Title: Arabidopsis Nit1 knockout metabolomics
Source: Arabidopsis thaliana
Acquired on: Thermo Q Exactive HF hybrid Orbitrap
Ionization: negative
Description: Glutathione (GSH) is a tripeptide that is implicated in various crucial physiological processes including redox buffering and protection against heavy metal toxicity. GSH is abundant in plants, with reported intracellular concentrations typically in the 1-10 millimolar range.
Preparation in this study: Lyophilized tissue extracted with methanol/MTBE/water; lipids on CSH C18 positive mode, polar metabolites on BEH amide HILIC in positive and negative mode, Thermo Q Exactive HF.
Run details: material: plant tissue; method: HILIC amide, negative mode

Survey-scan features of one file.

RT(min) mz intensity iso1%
1.53 214.013 4.3e5 -
1.53 165.018 4.2e5 11
1.53 114.037 3.1e5 -
1.54 144.045 9.7e5 -
1.55 137.023 1.8e6 7
1.55 115.920 6.2e5 -
1.55 99.044 5.9e5 6
1.55 143.034 4.0e5 -
1.56 82.953 2.6e6 -
1.56 115.003 1.5e6 -
1.56 84.950 1.1e6 -
1.56 210.008 6.1e5 6
1.56 173.020 5.4e5 6
1.57 145.050 6.5e5 -
1.57 139.050 3.1e5 -
1.58 161.045 5.8e5 6
1.58 221.045 3.9e5 12
1.59 151.039 5.9e5 9
1.60 61.987 2.8e6 -
1.60 128.034 1.9e6 -
1.60 164.020 1.5e6 -
1.61 82.953 4.1e6 -
1.61 195.810 1.2e6 3
1.61 72.992 6.4e5 -
1.61 100.003 4.2e5 -
1.62 205.035 7.2e5 9
1.63 184.061 4.5e6 9
1.63 129.018 1.7e6 6
1.63 197.807 1.6e6 -
1.63 83.024 9.4e5 4
1.63 199.805 7.4e5 3
1.63 226.003 7.0e5 7
1.63 315.030 6.3e5 25
1.63 101.023 3.4e5 -
1.63 84.950 2.0e6 -
1.64 283.982 4.6e5 10
1.65 61.987 2.6e6 -
1.65 71.013 6.2e5 -
1.66 115.003 3.3e6 5
1.66 178.017 4.5e5 7
1.67 136.862 1.5e6 -
1.67 169.833 7.0e5 -
1.67 186.113 5.1e5 13
1.67 180.923 5.0e5 -
1.67 93.045 4.9e5 -
1.67 232.764 4.8e5 -
1.67 171.831 3.7e5 -
1.67 155.873 3.6e5 -
1.67 132.867 4.9e6 -
1.67 175.024 1.9e6 7
1.67 167.836 6.7e5 -
1.67 73.028 5.6e5 -
1.67 98.906 5.0e5 -
1.68 115.003 3.2e6 -
1.68 155.034 4.3e5 10
1.69 159.065 1.4e6 8
1.70 196.025 1.5e6 9
1.71 93.045 7.9e5 5
1.71 267.028 7.5e5 11
1.71 211.988 3.8e5 -
1.72 288.055 3.9e5 17
1.75 171.011 4.4e5 -
1.75 61.987 3.2e6 -
1.75 320.078 8.6e5 16
1.75 260.057 3.9e5 15
1.76 115.920 5.8e5 -
1.76 173.045 3.4e5 -
1.77 128.034 1.9e6 -
1.77 255.822 7.7e5 -
1.77 116.927 6.5e5 -
1.77 297.138 5.6e5 13
1.77 389.125 4.6e5 22
1.78 257.819 7.6e5 -
1.78 208.985 5.2e5 -
1.80 171.066 5.9e5 9
1.82 61.987 3.4e6 -
1.82 128.034 1.7e6 -
1.82 241.072 4.0e5 10
1.83 223.036 1.3e6 10
1.83 161.045 7.7e5 -
1.83 99.008 5.0e5 -
1.83 142.998 5.0e5 6
1.84 115.920 4.9e5 -
1.84 237.062 7.8e5 9
1.84 227.033 5.8e5 -
1.84 110.957 4.7e5 -
1.87 128.034 1.9e6 -
1.88 207.051 6.4e5 9
1.88 191.056 4.9e5 -
1.90 110.975 1.7e6 1
1.90 160.841 9.4e5 3
1.90 165.018 7.9e5 9
1.90 551.178 5.9e5 32
1.90 159.029 5.5e5 7
1.90 110.957 5.0e5 -
1.90 111.008 3.5e5 -
1.90 789.263 3.4e5 42
1.90 61.987 4.9e6 -
1.90 183.006 1.5e6 6
1.91 129.018 3.2e6 6
1.91 147.029 1.8e6 6
1.92 193.035 1.7e6 8
1.92 132.867 9.4e5 -
1.92 415.198 9.0e5 24
1.93 187.860 1.4e6 3
1.94 214.880 3.5e6 3
1.94 309.119 1.2e6 12
1.94 236.005 7.8e5 7
1.94 168.886 5.1e5 -
1.94 222.830 4.9e5 -
1.94 224.827 3.9e5 -
1.95 432.188 7.8e5 19
1.96 221.874 3.6e5 -
1.97 129.018 1.1e6 -
1.97 294.047 8.4e5 11
1.97 248.922 5.4e5 -
1.97 134.894 4.0e5 -
1.97 324.057 3.6e5 14
1.98 301.120 2.5e6 15
1.98 326.109 1.3e6 12
1.98 115.920 4.3e5 -
1.99 128.034 1.8e6 -
1.99 210.025 1.1e6 -
2.01 63.991 2.2e6 -
2.01 91.002 1.6e6 -
2.03 852.259 2.0e6 43
2.03 145.050 8.4e5 -
2.03 224.908 3.2e5 -
2.05 360.094 5.5e5 -
2.06 91.002 1.5e6 -
2.07 415.198 4.3e5 -
2.08 151.006 8.9e5 -
2.08 392.906 3.5e5 -
2.08 432.188 4.6e6 19
2.08 362.073 4.4e5 -
2.08 120.034 3.8e5 -
2.11 63.991 5.1e6 -
2.11 61.399 4.0e5 -
2.11 62.582 4.0e5 -
2.12 430.172 1.4e6 27
2.12 265.912 9.5e5 -
2.12 446.167 9.5e5 -
2.12 239.092 8.8e5 -
2.12 446.131 3.7e5 -
2.13 299.893 4.7e5 -
2.15 242.899 6.4e5 -
2.15 193.035 4.6e5 -
2.15 62.984 3.3e6 -
2.15 61.396 9.0e5 -
2.15 398.110 6.9e5 -
2.19 112.045 1.3e6 -
2.19 124.983 1.1e6 -
2.19 267.927 3.8e5 -
2.20 431.192 3.5e6 -
2.20 346.078 2.6e6 20
2.20 147.029 1.2e6 -
2.20 62.588 1.0e6 -
2.20 303.887 8.0e5 -
2.20 112.048 6.5e5 -
2.20 329.088 4.6e5 -
2.20 163.881 4.1e5 -
2.21 248.894 3.5e6 -
2.21 186.905 3.4e6 -
2.21 159.886 2.4e6 -
2.21 161.884 1.7e6 -
2.21 87.007 1.5e6 -
2.21 250.892 1.5e6 -
2.21 188.903 1.5e6 -
2.21 587.247 1.2e6 43
2.21 61.395 9.7e5 -
2.21 359.078 9.5e5 -
2.21 415.198 4.7e5 -
2.21 383.074 4.2e5 -
2.22 89.023 8.5e5 -
2.22 84.008 6.2e5 -
2.26 61.396 8.7e5 -
2.27 174.040 3.2e6 -
2.27 237.036 1.7e6 -
2.27 410.167 5.7e5 -
2.27 149.912 5.3e5 -
2.28 161.913 4.3e6 -
2.28 420.152 4.0e6 22
2.29 446.167 9.3e5 -
2.30 144.922 5.8e5 -
2.30 381.083 4.9e5 -
2.30 247.892 4.3e5 -
2.30 444.079 3.9e5 -
2.32 61.580 7.4e5 -
2.32 62.398 6.9e5 -
2.32 448.110 2.3e6 17
2.32 364.116 6.2e5 -
2.32 326.110 5.6e5 -
2.33 103.919 9.3e5 -
2.33 200.020 6.4e5 -
2.33 442.093 3.9e5 -
2.37 304.079 3.6e6 15
2.37 286.897 7.9e5 -
2.37 412.082 4.2e5 -
2.38 308.009 9.4e5 -
2.38 173.925 3.9e5 -
2.39 293.167 8.4e5 -
2.39 162.913 7.6e5 -
2.39 236.005 5.7e5 -
2.39 500.141 4.3e5 -
2.39 241.911 3.1e6 -
2.39 424.137 2.2e6 22
2.39 263.016 2.2e6 -
2.39 213.916 1.3e6 -
2.39 173.008 5.4e5 -
2.39 159.918 5.0e5 -
2.40 265.912 1.5e6 -
2.40 182.045 1.3e6 -
2.40 434.142 1.1e6 -
2.40 116.927 9.2e5 -
2.40 149.912 8.0e5 -
2.40 60.474 4.5e5 -
2.41 406.099 4.0e5 -
2.44 242.899 6.3e5 -
2.45 61.395 1.4e6 -
2.48 274.120 4.2e6 -
2.48 432.155 8.1e5 -
2.48 175.024 7.6e5 -
2.51 61.395 1.7e6 -
2.51 163.043 4.1e5 -
2.53 173.008 5.6e5 -
2.54 286.897 6.1e5 -
2.56 162.939 1.6e6 -
2.56 346.078 1.2e6 -
2.56 353.161 6.6e5 -
2.56 236.005 5.5e5 -
2.56 112.046 4.8e5 -
2.56 415.100 1.9e6 -
2.56 304.079 1.9e6 -
2.56 62.588 1.7e6 -
2.56 200.020 8.0e5 -
2.56 115.920 6.5e5 -
2.58 269.907 3.2e6 -
2.58 128.034 1.9e6 -
2.59 425.069 1.9e6 -
2.59 447.130 5.5e5 -
2.59 161.884 5.5e5 -
2.59 416.103 4.8e5 -
2.59 420.152 1.2e6 -
2.59 195.052 1.1e6 -
2.62 432.188 2.2e6 -
2.63 62.387 3.4e5 -
2.64 303.887 1.2e6 -
2.64 116.927 6.6e5 -
2.67 62.587 1.8e6 -
2.67 446.167 1.2e6 -
2.70 362.073 8.4e5 -
2.72 420.152 9.0e5 -
2.73 396.105 1.5e6 -
2.73 110.975 8.5e5 -
2.75 61.579 6.3e5 -
2.80 62.588 2.1e6 -
2.80 265.912 1.4e6 -
2.80 446.167 1.3e6 -
2.80 425.069 1.3e6 -
2.80 282.902 8.8e5 -
2.80 116.927 8.5e5 -
2.80 200.020 8.3e5 -
2.80 248.894 7.5e5 -
2.80 286.897 5.7e5 -
2.81 175.024 4.4e6 -
2.81 324.057 2.8e6 -
2.81 61.395 2.1e6 -
2.81 415.049 1.9e6 -
2.81 337.130 7.2e5 -
2.81 60.474 4.2e5 -
2.85 62.399 6.0e5 -
2.88 425.069 1.7e6 -
2.88 115.920 6.0e5 -
2.88 215.092 3.2e5 -
2.89 217.035 6.6e5 -
2.89 248.894 3.6e5 -
2.89 61.590 3.4e5 -
2.89 197.906 3.2e5 -
2.95 464.104 3.9e5 -
2.97 385.114 2.7e6 24
2.97 112.027 1.7e6 -
2.97 110.975 3.5e5 -
2.97 269.907 3.1e6 -
2.97 162.913 7.1e5 -
2.97 60.475 4.5e5 -
2.98 213.916 3.2e6 -
2.98 149.912 9.1e5 -
2.98 112.030 7.9e5 -
2.98 362.073 6.8e5 -
2.98 197.906 5.9e5 -
2.98 248.894 5.6e5 -
2.99 62.588 1.9e6 -
2.99 582.183 1.2e6 -
3.00 642.205 7.5e5 -
3.01 265.912 1.1e6 -
3.01 290.063 8.0e5 -
3.02 62.587 2.2e6 -
3.09 240.902 3.0e6 -
3.09 103.919 2.2e6 -
3.09 282.902 1.3e6 -
3.09 237.140 1.1e6 -
3.09 100.932 9.2e5 -
3.10 560.275 4.6e6 18
3.10 245.895 4.5e6 -
3.10 303.887 2.4e6 -
3.10 229.081 1.3e6 -
3.10 61.579 7.6e5 -
3.10 188.903 3.7e5 -
3.12 239.903 2.3e6 -
3.12 247.892 5.6e5 -
3.14 240.036 1.2e6 -
3.17 61.395 2.3e6 -
3.17 203.019 7.0e5 -
3.20 61.590 3.3e5 -
3.20 470.131 7.8e5 -
3.20 464.178 4.0e5 -
3.20 167.034 3.6e5 -
3.21 211.024 4.7e6 8
3.21 213.916 2.7e6 -
3.21 175.024 2.0e6 -
3.21 239.903 1.9e6 -
3.21 269.907 1.9e6 -
3.21 265.912 1.1e6 -
3.21 115.920 8.3e5 -
3.21 162.913 6.6e5 -
3.21 415.049 4.1e5 -
3.22 197.906 8.9e5 -
3.22 60.474 3.1e5 -
3.26 61.983 3.5e6 -
3.26 61.853 3.3e6 -
3.26 61.395 2.4e6 -
3.26 62.587 2.4e6 -
3.30 450.199 4.2e6 29
3.30 219.106 9.1e5 -
3.30 334.011 6.8e5 -
3.30 254.015 3.8e5 -
3.33 213.916 3.1e6 -
3.33 61.395 2.5e6 -
3.36 385.114 1.2e6 -
3.36 112.027 7.7e5 -
3.37 416.084 4.0e6 -
3.37 230.013 3.1e6 -
3.37 149.912 1.0e6 -
3.37 242.899 8.6e5 -
3.38 103.919 2.4e6 -
3.38 112.029 3.4e5 -
3.39 417.087 9.7e5 -
3.39 115.920 3.5e5 -
3.40 61.395 2.1e6 -
3.41 62.588 2.2e6 -
3.41 265.912 9.5e5 -
3.44 116.927 9.8e5 -
3.44 193.910 7.1e5 -
3.46 280.046 8.7e5 -
3.46 200.020 3.3e5 -
3.48 62.587 2.6e6 -
3.48 188.903 6.7e5 -
3.49 124.983 3.3e6 -
3.49 303.887 1.8e6 -
3.49 282.902 8.9e5 -
3.49 223.036 7.6e5 -
3.49 247.892 3.5e5 -
3.50 269.906 1.8e6 -
3.50 197.906 1.1e6 -
3.50 62.399 7.5e5 -
3.51 61.579 7.4e5 -
3.54 62.587 2.5e6 -
3.54 61.395 2.5e6 -
3.54 115.920 7.3e5 -
3.54 245.902 3.2e5 -
3.56 247.947 3.7e6 -
3.56 162.939 2.5e6 -
3.56 116.927 9.3e5 -
3.56 162.913 8.1e5 -
3.56 397.147 3.5e5 -
3.56 159.918 3.4e5 -
3.56 422.131 3.3e5 -
3.58 61.395 2.3e6 -
3.58 256.046 1.4e6 -
3.58 464.177 3.7e5 -
3.59 305.070 4.8e6 -
3.59 154.014 4.6e6 -
3.59 309.101 4.1e6 -
3.59 298.942 3.7e6 -
3.59 122.975 3.6e6 -
3.59 281.070 3.6e6 -
3.59 265.896 2.0e6 -
3.59 252.088 2.0e6 -
3.59 289.020 2.0e6 -
3.59 815.501 2.0e6 -
3.59 200.020 1.9e6 -
3.59 295.086 1.7e6 -
3.59 451.071 1.2e6 -
3.59 157.013 7.8e5 -
3.59 149.027 7.6e5 -
3.59 270.048 6.3e5 -
3.60 100.003 4.5e6 -
3.60 100.932 1.5e6 -
3.60 222.049 5.9e5 -
3.61 91.002 1.7e6 -
